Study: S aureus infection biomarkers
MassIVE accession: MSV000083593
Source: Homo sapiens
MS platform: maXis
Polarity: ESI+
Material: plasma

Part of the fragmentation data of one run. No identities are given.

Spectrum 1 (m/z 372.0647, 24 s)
short, 0-5%:
221.9990, 191.0385, 163.0008
medium, 5-30%:
372.0633, 221.0036, 197.0348, 135.0016
tall, 30-100%:
196.0327

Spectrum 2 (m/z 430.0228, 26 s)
short, 0-5%:
221.9994, 219.0830, 214.0050, 203.0028, 196.8575, 189.0183, 175.0115, 162.9964, 159.0071, 149.0181, 116.9912, 98.9762
medium, 5-30%:
373.0668, 221.0029, 197.0346, 191.0432, 135.0021, 104.9924
tall, 30-100%:
372.0646, 196.0334

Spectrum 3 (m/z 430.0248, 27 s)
short, 0-5%:
374.0635, 372.0059, 236.0287, 220.9659, 210.0507, 202.9941, 162.9930, 160.9819, 159.0034, 135.0016, 119.0061, 104.9915
medium, 5-30%:
373.0683, 197.0354, 191.0379, 116.9922
tall, 30-100%:
372.0681, 221.0026, 196.0350

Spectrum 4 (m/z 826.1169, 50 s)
short, 0-5%:
644.0104, 624.0468, 621.9047, 203.0481, 146.0599
medium, 5-30%:
623.0321, 205.0957, 189.0712
tall, 30-100%:
622.0283, 188.0692

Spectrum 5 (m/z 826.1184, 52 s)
short, 0-5%:
624.0374, 539.9986, 146.0585
medium, 5-30%:
623.0298, 205.0964, 189.0727
tall, 30-100%:
622.0275, 188.0699

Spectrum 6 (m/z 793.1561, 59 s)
short, 0-5%:
155.1243, 137.0944
medium, 5-30%:
173.1354, 154.1214
tall, 30-100%:
172.1319

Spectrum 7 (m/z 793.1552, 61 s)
short, 0-5%:
155.1251, 155.1064
medium, 5-30%:
173.1357, 137.0949
tall, 30-100%:
172.1322, 154.1216

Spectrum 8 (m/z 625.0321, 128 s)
short, 0-5%:
541.0081, 475.9933, 455.9864, 415.9706, 413.9779, 393.9697, 331.9513
medium, 5-30%:
558.0180, 540.0063, 477.9887
tall, 30-100%:
623.0317, 622.0284

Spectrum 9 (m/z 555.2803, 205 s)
short, 0-5%:
191.0957, 136.0876, 129.1047
tall, 30-100%:
555.2795

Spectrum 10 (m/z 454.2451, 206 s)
short, 0-5%:
194.1030
medium, 5-30%:
454.2430, 310.9799, 278.2147, 260.1961, 222.0985, 215.1423, 147.0822, 135.0811, 122.0670, 107.0864
tall, 30-100%:
121.0646

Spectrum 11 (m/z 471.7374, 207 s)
medium, 5-30%:
453.1921, 435.1760, 403.1609, 386.1337, 385.1327, 325.1497, 320.1453, 316.1306, 307.1178, 306.1229, 297.1523, 288.1319, 279.1190, 252.1326, 251.1283, 246.1089, 245.1877, 243.1208, 234.1028, 225.0997, 216.1019, 207.0858, 195.0806, 173.1256, 170.0557, 169.0747, 167.0954, 165.0755, 132.0986, 130.0626, 111.0754, 86.0952
tall, 30-100%:
324.1447, 296.1495, 159.0923, 110.0707

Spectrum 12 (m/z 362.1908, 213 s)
tall, 30-100%:
359.6932, 321.1331, 304.1424, 251.0791, 207.0522, 181.0400, 176.0633, 145.0202, 98.9768

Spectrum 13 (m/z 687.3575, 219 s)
medium, 5-30%:
622.0403, 363.1002, 240.1352, 194.0748, 89.0437
tall, 30-100%:
687.3639

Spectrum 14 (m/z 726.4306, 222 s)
short, 0-5%:
622.0215, 529.9969, 233.1212, 205.0984, 192.0778
medium, 5-30%:
235.0977, 189.0979, 165.0576, 149.0448, 148.0471, 147.0108, 145.0661, 121.0308
tall, 30-100%:
191.0737, 147.0461

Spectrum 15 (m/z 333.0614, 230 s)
short, 0-5%:
285.1223, 256.1160, 254.1019, 237.1036, 225.0999, 214.0963, 213.0668, 211.0885, 210.0901, 209.1033, 197.0748, 195.0926, 195.0733, 187.0526, 185.0799, 174.0889, 168.0722
medium, 5-30%:
331.2057, 284.1091, 283.1090, 255.1110, 242.0968, 241.0396, 240.0871, 229.0959, 228.0921, 227.1190, 227.0806, 225.0639, 213.1004, 212.0920, 199.0824, 198.0788, 185.1055
tall, 30-100%:
241.0955, 226.0727

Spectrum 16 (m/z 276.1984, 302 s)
medium, 5-30%:
219.0156, 188.9243, 177.0937, 173.0511, 150.9891, 146.0581
tall, 30-100%:
219.0551, 201.0455

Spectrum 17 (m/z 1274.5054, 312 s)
medium, 5-30%:
973.5656, 955.4300, 875.5000, 874.4769, 762.4185, 761.4074, 729.2777, 711.3430, 709.2785, 674.3780, 598.2564, 576.3080, 469.2018, 463.2223, 383.1911, 359.1656, 354.1762, 354.1513, 330.1759, 300.1983, 257.1137, 247.1383, 242.1801, 212.0987, 204.0855, 202.1177, 173.0912, 159.0925, 129.0994, 119.0813, 101.0709
tall, 30-100%:
575.3055, 462.2138, 358.1726, 230.1123, 226.1174

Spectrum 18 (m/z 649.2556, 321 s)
short, 0-5%:
504.2434, 453.2785, 429.9427, 429.1565, 400.1411, 327.1357, 326.0890, 315.1307, 282.1129, 270.1142, 262.1590, 207.1032, 187.1151, 159.0859, 101.0209
medium, 5-30%:
326.1330, 300.1390, 255.1094, 223.9973
tall, 30-100%:
299.1363

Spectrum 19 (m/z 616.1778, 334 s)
short, 0-5%:
560.1714, 540.0073
medium, 5-30%:
614.1801, 559.1674, 558.1694, 558.0047, 555.1720, 498.1541
tall, 30-100%:
616.1777, 557.1624

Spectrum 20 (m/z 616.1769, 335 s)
short, 0-5%:
559.1723, 556.1678, 555.1625, 544.1622, 543.1499, 484.1468, 470.1208, 436.1154, 241.1048
medium, 5-30%:
614.1896, 558.1691, 498.1514
tall, 30-100%:
616.1774, 557.1648

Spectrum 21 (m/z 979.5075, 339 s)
medium, 5-30%:
537.2750, 441.2172, 440.2102, 422.2050, 417.2130, 398.2073, 319.1615, 283.1483, 270.1453, 262.1166, 234.1245, 231.0978, 230.1146, 229.1184, 223.1058, 219.1474, 216.0985, 213.1587, 212.1075, 201.1187, 187.1066, 183.1472, 181.0639, 173.1301, 173.0892, 170.0441, 169.0972, 165.1025, 147.0767, 141.1049, 130.0509
tall, 30-100%:
416.2126, 248.1227, 136.0750, 129.1002, 120.0800

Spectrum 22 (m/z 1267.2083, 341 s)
medium, 5-30%:
1264.7562, 1252.7484, 1227.2939, 702.3380, 659.2515, 574.2814, 558.2415, 526.2609, 478.1539, 417.2218, 412.2156, 399.2262, 398.1947, 383.2016, 381.1703, 379.1613, 365.1826, 315.1584, 312.1736, 289.1575, 287.1367, 274.1149, 270.1405, 234.1243, 230.1208, 169.0950, 168.0663, 159.0970, 147.0756, 144.0597, 136.0779, 86.0944
tall, 30-100%:
440.2134, 416.2166, 288.1538, 248.1260

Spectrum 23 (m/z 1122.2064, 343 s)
medium, 5-30%:
815.4161, 702.3430, 627.3193, 526.3309, 526.2549, 440.2120, 437.1906, 418.2182, 417.2143, 398.2013, 383.1880, 376.1782, 365.1890, 319.1565, 311.1439, 297.1628, 288.1564, 270.1428, 230.1131, 225.1211, 223.1093, 219.1418, 216.0961, 201.1207, 173.1239, 169.0990, 141.0632, 130.0470, 129.1017, 121.0891, 86.0980
tall, 30-100%:
416.2126, 248.1233, 147.0775, 136.0754, 120.0802

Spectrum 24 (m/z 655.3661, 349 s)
short, 0-5%:
616.1780, 341.0711, 157.0194
medium, 5-30%:
341.1837, 340.1798, 337.1607
tall, 30-100%:
339.1761

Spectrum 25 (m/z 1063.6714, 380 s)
short, 0-5%:
546.3448, 542.3213, 526.3288, 522.3453, 185.0758
medium, 5-30%:
1063.6724, 545.3425, 521.3425, 502.3276, 104.1061
tall, 30-100%:
544.3391, 520.3390, 184.0722

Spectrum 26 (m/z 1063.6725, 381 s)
short, 0-5%:
546.3456, 522.3455, 185.0755
medium, 5-30%:
1063.6714, 545.3422, 543.3246, 542.3214, 526.3290, 521.3422, 502.3279, 483.2471, 104.1062
tall, 30-100%:
544.3389, 520.3389, 184.0723

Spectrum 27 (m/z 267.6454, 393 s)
short, 0-5%:
244.0204, 234.9904, 231.9597, 229.9804, 226.0113, 217.9791, 185.0735, 184.0266, 181.0275, 146.0778, 135.9202, 118.9188, 105.1112, 97.9682, 86.0957, 86.0820
medium, 5-30%:
228.9760, 214.9660, 210.9707, 198.9644, 192.9584, 180.9563, 172.9532, 167.0200, 163.0163, 162.9441, 154.9400, 149.0092, 136.9314, 131.0002, 124.9984, 112.9910
tall, 30-100%:
216.9774, 190.9618, 184.0720, 104.1070

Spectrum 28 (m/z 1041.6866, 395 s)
short, 0-5%:
548.3613, 528.3447, 498.3438, 185.0753
medium, 5-30%:
1041.6868, 547.3580, 497.3418, 478.3288, 104.1062
tall, 30-100%:
546.3544, 496.3385, 184.0720

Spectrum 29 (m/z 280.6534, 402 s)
short, 0-5%:
214.9638, 167.0267, 163.0128, 93.0735
medium, 5-30%:
244.0205, 240.0982, 228.9759, 226.0146, 219.0632, 210.9690, 198.9658, 192.9571, 190.9628, 181.0258, 180.9561, 172.9535, 162.9476, 154.9426, 149.0096, 136.9289, 130.9988, 124.9985, 118.9190, 112.9897, 97.9675, 86.0965
tall, 30-100%:
216.9774, 184.0724, 104.1049

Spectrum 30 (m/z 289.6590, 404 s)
medium, 5-30%:
274.0128, 272.9908, 270.9654, 258.0111, 257.0030, 252.9584, 240.9541, 240.0982, 237.9889, 236.9476, 233.9228, 232.9491, 231.9269, 228.9752, 226.9409, 226.0035, 216.9738, 213.9394, 212.9483, 208.9335, 206.9248, 196.9299, 190.9609, 190.9254, 185.0654, 184.0369, 181.0229, 170.9134, 164.9832, 140.9837, 124.9969, 104.1072
tall, 30-100%:
256.0023, 214.9407, 188.9256, 184.0724

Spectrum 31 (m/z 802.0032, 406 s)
short, 0-5%:
799.6621, 541.3267, 505.3439, 445.2596, 445.1140, 89.0596
medium, 5-30%:
544.3395, 504.3495, 486.2686, 485.2636, 443.2487, 240.1003, 185.0721
tall, 30-100%:
184.0730, 104.1058

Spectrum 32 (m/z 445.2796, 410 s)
short, 0-5%:
198.0766, 185.0836, 170.0536, 155.0682, 152.0764, 150.0613, 125.0236
medium, 5-30%:
241.0702, 224.0629, 221.0434, 213.0750, 197.0795, 196.0668, 193.0467, 179.0679, 177.0547, 169.0851, 169.0486, 168.0721, 151.0745, 149.0583, 141.0547, 123.0792, 121.0644
tall, 30-100%:
223.0591, 195.0650, 167.0688

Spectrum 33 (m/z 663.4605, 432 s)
medium, 5-30%:
622.0392, 299.0649, 243.1144, 230.0994, 205.1356, 189.1104, 184.0408, 177.0941, 136.0609, 133.0845, 123.0784, 106.0528, 87.0825, 79.0546
tall, 30-100%:
663.4655, 184.0748

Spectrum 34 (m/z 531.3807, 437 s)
short, 0-5%:
383.9063, 298.1267, 286.9827, 185.0851
medium, 5-30%:
299.0630, 184.0725
tall, 30-100%:
531.3854

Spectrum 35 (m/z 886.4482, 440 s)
short, 0-5%:
628.5247, 603.5418, 546.3541, 341.3107, 303.0511, 302.0502, 283.0207, 221.1333, 191.0758, 189.0502, 173.0909, 145.0730, 129.0982, 123.0819
medium, 5-30%:
886.4591, 324.0912, 301.0636, 300.0601, 281.0547, 184.0742, 177.1154, 147.0471, 133.0867, 117.0892, 104.1063
tall, 30-100%:
299.0624

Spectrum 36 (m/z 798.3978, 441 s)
short, 0-5%:
281.0500, 147.0452
medium, 5-30%:
301.0579, 300.0609, 185.0754
tall, 30-100%:
299.0612, 184.0726

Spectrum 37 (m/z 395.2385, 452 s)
short, 0-5%:
393.2172, 339.1732, 303.1877, 285.1720, 282.0262, 262.2520, 217.1521, 203.0213, 171.0258, 170.0518, 157.0995, 155.0097, 141.0507, 93.0719, 86.0962
medium, 5-30%:
264.2647, 236.2346, 125.0009
tall, 30-100%:
395.2390, 184.0722

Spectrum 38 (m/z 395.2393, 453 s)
short, 0-5%:
340.3566, 337.1653, 304.1845, 285.1735, 262.2583, 245.2158, 236.2421, 236.1994, 207.0564, 203.1735, 171.0565, 124.9998, 98.9852
medium, 5-30%:
393.2268, 339.1734, 303.1835, 264.2670, 184.0730
tall, 30-100%:
395.2394

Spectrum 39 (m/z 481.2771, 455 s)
short, 0-5%:
425.1991, 226.0334, 225.0016, 163.1449, 139.1057
medium, 5-30%:
479.3676, 479.2995, 479.2552, 355.0626, 301.0640, 300.0621, 283.0278, 281.0517, 227.0404, 227.0150, 224.0648, 223.0586, 207.0348, 167.0571, 139.0799
tall, 30-100%:
481.2788, 299.0608, 225.0419

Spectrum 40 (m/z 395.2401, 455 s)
short, 0-5%:
263.2632, 262.2444, 217.1995, 145.1004, 128.0487, 119.0853, 107.0798, 93.0668
medium, 5-30%:
395.2379, 393.2166, 265.2738, 264.2728, 236.2328, 189.0045, 185.0690, 124.9956, 98.9846
tall, 30-100%:
184.0717
